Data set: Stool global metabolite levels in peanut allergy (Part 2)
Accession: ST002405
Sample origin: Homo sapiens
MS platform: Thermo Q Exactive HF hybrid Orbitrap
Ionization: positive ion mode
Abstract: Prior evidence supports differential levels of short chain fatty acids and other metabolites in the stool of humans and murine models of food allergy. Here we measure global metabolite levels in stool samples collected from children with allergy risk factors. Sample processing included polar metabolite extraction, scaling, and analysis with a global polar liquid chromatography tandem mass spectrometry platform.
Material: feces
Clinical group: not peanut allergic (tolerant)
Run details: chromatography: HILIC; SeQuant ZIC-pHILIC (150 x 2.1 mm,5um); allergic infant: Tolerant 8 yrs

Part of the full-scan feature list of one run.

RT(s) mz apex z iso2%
500 332.1509 2.2e5 - -
500 399.1780 2.1e5 - -
500 201.0862 2.0e5 - -
500 123.0558 1.8e5 - -
500 311.1206 1.8e5 - -
500 172.0972 1.6e5 - -
500 144.0811 1.6e5 - -
500 314.1223 1.4e5 - -
500 226.0710 1.3e5 - -
501 255.0962 6.5e5 1 -
501 238.0834 3.2e5 - -
501 258.1097 2.8e5 - -
501 297.1429 2.8e5 - -
501 388.1844 2.6e5 - -
501 187.0369 2.3e5 - -
501 157.0970 2.0e5 - -
501 255.1463 1.9e5 - -
501 353.1903 1.7e5 - -
501 162.0764 1.6e5 - -
501 217.1555 1.5e5 - -
501 160.0607 1.5e5 - -
501 399.1738 1.4e5 - -
501 172.1209 1.3e5 - -
503 150.0243 6.5e5 - -
503 138.0551 5.1e5 - -
503 146.0815 3.7e5 - -
503 196.0612 3.7e5 - -
503 371.1455 3.6e5 - -
503 238.0809 3.4e5 - -
503 258.1071 3.3e5 - -
503 255.1438 2.7e5 - -
503 197.0928 2.5e5 - -
503 226.0916 2.4e5 - -
503 359.2420 2.1e5 - -
503 231.1157 1.8e5 - -
503 262.1298 1.8e5 - -
503 285.1569 1.7e5 - -
503 326.1427 1.7e5 - -
503 171.1496 1.4e5 - -
503 274.1274 1.4e5 - -
504 234.1323 3.2e5 - -
504 259.1275 3.2e5 - -
504 273.1457 3.0e5 - -
504 371.1500 2.2e5 - -
504 332.1471 2.1e5 - -
504 296.1325 2.1e5 - -
504 297.1459 2.0e5 - -
504 260.1116 1.9e5 - -
504 243.1351 1.8e5 - -
504 138.0492 1.6e5 - -
504 265.1029 1.5e5 - -
504 275.0754 1.3e5 - -
506 164.0922 6.8e5 - -
506 322.1857 4.9e5 - -
506 295.1304 3.2e5 - -
506 227.1129 3.1e5 - -
506 226.0930 2.9e5 - -
506 272.1226 2.8e5 - -
506 202.1082 2.0e5 - -
506 192.1233 1.9e5 - -
506 149.1007 1.7e5 - -
506 163.1333 1.7e5 - -
506 275.1616 1.6e5 - -
506 252.0965 1.6e5 - -
506 187.0374 1.4e5 - -
506 311.1228 1.4e5 - -
506 240.0853 1.3e5 - -
506 257.1214 1.3e5 - -
507 213.1242 3.1e5 - -
507 111.0558 2.1e5 - -
507 273.1068 2.1e5 - -
507 388.1890 2.0e5 - -
507 103.1236 1.7e5 - -
507 219.1048 1.6e5 - -
507 140.0821 1.5e5 - -
507 219.0426 1.3e5 - -
509 168.0872 4.4e5 - -
509 227.1148 3.2e5 - -
509 273.1094 2.3e5 - -
509 225.1113 1.7e5 - -
509 353.1938 1.7e5 - -
509 140.0825 1.7e5 - -
509 96.0451 1.3e5 - -
509 265.1062 1.3e5 - -
510 260.1504 5.7e5 - -
510 260.1482 5.4e5 - -
510 322.1888 5.0e5 - -
510 243.1240 3.2e5 - -
510 243.1217 3.2e5 - -
510 225.1133 2.1e5 - -
510 296.1353 2.1e5 - -
510 192.1239 1.7e5 - -
510 180.1240 1.6e5 - -
510 112.0512 1.5e5 - -
510 322.1744 1.5e5 - -
510 179.1071 1.4e5 - -
512 195.1133 3.7e5 - -
512 178.1078 3.1e5 - -
512 224.1274 2.9e5 - -
512 162.0767 2.9e5 - -
